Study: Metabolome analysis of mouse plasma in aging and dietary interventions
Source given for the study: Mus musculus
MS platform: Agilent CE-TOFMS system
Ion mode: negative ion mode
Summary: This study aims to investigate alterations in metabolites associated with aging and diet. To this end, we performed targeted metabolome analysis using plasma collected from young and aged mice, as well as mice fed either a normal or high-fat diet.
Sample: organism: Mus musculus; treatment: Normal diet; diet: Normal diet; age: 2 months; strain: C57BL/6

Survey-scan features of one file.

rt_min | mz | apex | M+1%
13.08 | 73.029 | 1.4e3 | -
13.09 | 120.600 | 3.6e3 | -
13.09 | 60.699 | 3.1e3 | -
13.09 | 60.890 | 2.6e3 | -
13.09 | 61.773 | 1.5e3 | -
13.10 | 60.265 | 5.7e3 | -
13.10 | 118.273 | 2.0e3 | -
13.12 | 120.357 | 4.8e3 | -
13.12 | 118.792 | 1.6e3 | -
13.13 | 121.675 | 1.6e3 | -
13.13 | 121.778 | 1.5e3 | -
13.13 | 62.112 | 1.3e3 | -
13.14 | 61.819 | 1.4e3 | -
13.14 | 62.066 | 1.3e3 | -
13.15 | 92.682 | 1.5e3 | -
13.15 | 666.024 | 1.5e3 | -
13.15 | 61.700 | 1.5e3 | -
13.15 | 62.167 | 1.3e3 | -
13.16 | 120.842 | 2.8e3 | -
13.16 | 61.308 | 2.2e3 | -
13.16 | 124.035 | 2.0e3 | -
13.16 | 117.958 | 1.7e3 | -
13.17 | 124.039 | 1.9e3 | -
13.19 | 344.976 | 1.7e3 | -
13.20 | 60.184 | 6.7e3 | -
13.20 | 118.115 | 2.0e3 | -
13.20 | 118.767 | 1.5e3 | -
13.20 | 121.932 | 1.4e3 | -
13.22 | 60.735 | 3.2e3 | -
13.22 | 118.564 | 1.9e3 | -
13.22 | 77.023 | 1.3e3 | -
13.23 | 58.891 | 4.0e3 | -
13.23 | 120.881 | 2.6e3 | -
13.23 | 118.450 | 1.8e3 | -
13.24 | 118.488 | 1.9e3 | -
13.24 | 118.628 | 1.7e3 | -
13.25 | 118.254 | 1.9e3 | -
13.27 | 120.715 | 3.0e3 | -
13.29 | 72.995 | 1.5e3 | -
13.30 | 121.278 | 2.0e3 | -
13.32 | 92.313 | 3.6e3 | -
13.32 | 152.063 | 1.8e3 | -
13.32 | 118.009 | 1.8e3 | -
13.33 | 58.775 | 4.3e3 | -
13.33 | 123.991 | 2.0e3 | -
13.33 | 65.997 | 1.4e3 | -
13.34 | 58.798 | 4.2e3 | -
13.34 | 92.402 | 2.8e3 | -
13.34 | 124.040 | 1.9e3 | -
13.35 | 60.166 | 7.1e3 | -
13.35 | 60.749 | 3.4e3 | -
13.35 | 61.445 | 1.9e3 | -
13.36 | 61.135 | 2.8e3 | -
13.36 | 91.035 | 1.9e3 | -
13.36 | 106.025 | 1.8e3 | -
13.36 | 152.059 | 1.7e3 | -
13.36 | 121.547 | 1.6e3 | -
13.37 | 92.581 | 1.8e3 | -
13.38 | 106.021 | 2.0e3 | -
13.38 | 118.058 | 2.0e3 | -
13.39 | 60.184 | 6.8e3 | -
13.39 | 61.094 | 3.1e3 | -
13.39 | 61.117 | 2.6e3 | -
13.39 | 120.919 | 2.5e3 | -
13.39 | 73.031 | 1.3e3 | -
13.40 | 77.022 | 1.5e3 | -
13.42 | 120.370 | 4.6e3 | -
13.42 | 118.932 | 1.7e3 | -
13.42 | 150.044 | 1.6e3 | -
13.42 | 121.637 | 1.5e3 | -
13.43 | 58.660 | 3.9e3 | -
13.43 | 294.981 | 2.3e3 | -
13.43 | 118.261 | 2.0e3 | -
13.44 | 119.974 | 6.4e3 | -
13.44 | 58.709 | 4.4e3 | -
13.44 | 58.735 | 4.3e3 | -
13.44 | 121.175 | 2.4e3 | -
13.45 | 60.238 | 5.9e3 | -
13.45 | 61.326 | 2.1e3 | -
13.45 | 118.552 | 1.8e3 | -
13.46 | 61.952 | 1.3e3 | -
13.47 | 62.029 | 2.6e3 | -
13.48 | 124.035 | 1.8e3 | -
13.49 | 58.873 | 4.0e3 | -
13.49 | 120.945 | 2.3e3 | -
13.51 | 120.312 | 4.9e3 | -
13.51 | 123.993 | 1.7e3 | -
13.51 | 61.568 | 1.6e3 | -
13.52 | 60.554 | 3.9e3 | -
13.52 | 61.157 | 2.4e3 | -
13.52 | 61.363 | 2.1e3 | -
13.52 | 121.617 | 1.7e3 | -
13.53 | 58.856 | 4.1e3 | -
13.53 | 92.252 | 4.0e3 | -
13.53 | 122.051 | 2.7e3 | -
13.53 | 94.992 | 2.0e3 | -
13.53 | 118.958 | 1.9e3 | -
13.53 | 121.393 | 1.8e3 | -
13.54 | 194.988 | 3.2e3 | -
13.54 | 101.026 | 2.8e3 | -
13.54 | 73.030 | 1.5e3 | -
13.55 | 172.992 | 8.2e3 | -
13.55 | 61.710 | 1.6e3 | -
13.56 | 89.232 | 4.5e3 | -
13.57 | 710.049 | 5.5e3 | 20
13.57 | 135.032 | 3.4e3 | -
13.58 | 92.643 | 1.5e3 | -
13.61 | 60.166 | 6.6e3 | -
13.61 | 120.536 | 3.4e3 | -
13.61 | 125.004 | 1.6e3 | -
13.62 | 61.271 | 2.0e3 | -
13.62 | 181.063 | 1.9e3 | -
13.62 | 106.021 | 1.5e3 | -
13.63 | 120.172 | 6.9e3 | -
13.63 | 60.790 | 2.7e3 | -
13.63 | 89.396 | 2.6e3 | -
13.65 | 60.337 | 5.0e3 | -
13.65 | 118.476 | 1.9e3 | -
13.66 | 120.203 | 6.7e3 | -
13.66 | 120.753 | 2.8e3 | -
13.66 | 66.000 | 1.4e3 | -
13.67 | 121.393 | 1.9e3 | -
13.67 | 94.996 | 1.6e3 | -
13.68 | 61.673 | 1.5e3 | -
13.69 | 60.319 | 5.2e3 | -
13.69 | 106.024 | 1.6e3 | -
13.71 | 91.028 | 2.9e3 | -
13.73 | 120.932 | 2.4e3 | -
13.73 | 121.611 | 1.6e3 | -
13.74 | 60.572 | 3.6e3 | -
13.74 | 123.990 | 1.4e3 | -
13.75 | 60.184 | 6.5e3 | -
13.75 | 344.982 | 1.4e3 | -
13.76 | 92.631 | 1.5e3 | -
13.77 | 60.341 | 5.1e3 | -
13.77 | 92.195 | 4.8e3 | -
13.77 | 118.729 | 1.8e3 | -
13.78 | 90.001 | 4.9e3 | -
13.78 | 120.421 | 4.2e3 | -
13.78 | 60.658 | 3.3e3 | -
13.78 | 61.117 | 2.7e3 | -
13.78 | 77.023 | 1.8e3 | -
13.79 | 60.211 | 6.0e3 | -
13.79 | 60.745 | 2.9e3 | -
13.82 | 61.426 | 2.1e3 | -
13.82 | 118.602 | 1.7e3 | -
13.83 | 77.997 | 4.5e3 | -
13.83 | 121.431 | 1.8e3 | -
13.83 | 121.739 | 1.5e3 | -
13.84 | 120.830 | 2.6e3 | -
13.86 | 121.207 | 2.3e3 | -
13.86 | 61.892 | 1.4e3 | -
13.87 | 150.048 | 1.5e3 | -
13.87 | 121.836 | 1.4e3 | -
13.89 | 60.166 | 7.0e3 | -
13.89 | 58.842 | 4.2e3 | -
13.91 | 124.035 | 2.2e3 | -
13.91 | 294.981 | 2.1e3 | -
13.91 | 118.926 | 1.7e3 | -
13.91 | 72.996 | 1.4e3 | -
13.91 | 682.022 | 1.3e3 | -
13.92 | 60.722 | 3.0e3 | -
13.92 | 60.862 | 2.6e3 | -
13.94 | 120.172 | 7.3e3 | -
13.94 | 64.989 | 1.4e3 | -
13.95 | 121.957 | 1.4e3 | -
13.96 | 60.572 | 3.6e3 | -
13.96 | 120.689 | 3.1e3 | -
13.97 | 60.184 | 6.5e3 | -
13.97 | 60.427 | 4.6e3 | -
13.97 | 121.188 | 2.3e3 | -
13.98 | 118.179 | 2.1e3 | -
13.98 | 118.122 | 1.9e3 | -
13.98 | 152.059 | 1.7e3 | -
13.98 | 153.020 | 1.7e3 | -
13.98 | 61.650 | 1.6e3 | -
14.00 | 60.826 | 2.8e3 | -
14.00 | 344.976 | 1.7e3 | -
14.01 | 121.303 | 2.1e3 | -
14.02 | 60.527 | 4.1e3 | -
14.03 | 106.021 | 1.9e3 | -
14.03 | 92.615 | 1.6e3 | -
14.04 | 61.718 | 1.4e3 | -
14.05 | 60.586 | 3.6e3 | -
14.06 | 60.482 | 4.0e3 | -
14.06 | 58.664 | 3.9e3 | -
14.07 | 120.497 | 4.1e3 | -
14.07 | 194.988 | 3.2e3 | -
14.07 | 137.042 | 2.0e3 | -
14.07 | 72.996 | 1.4e3 | -
14.08 | 60.184 | 6.6e3 | -
14.08 | 120.708 | 3.1e3 | -
14.08 | 106.024 | 2.1e3 | -
14.08 | 61.536 | 1.9e3 | -
14.10 | 120.670 | 3.1e3 | -
14.11 | 60.166 | 6.7e3 | -
14.11 | 60.301 | 5.2e3 | -
14.11 | 60.853 | 2.7e3 | -
14.12 | 58.918 | 3.9e3 | -
14.13 | 92.223 | 4.3e3 | -
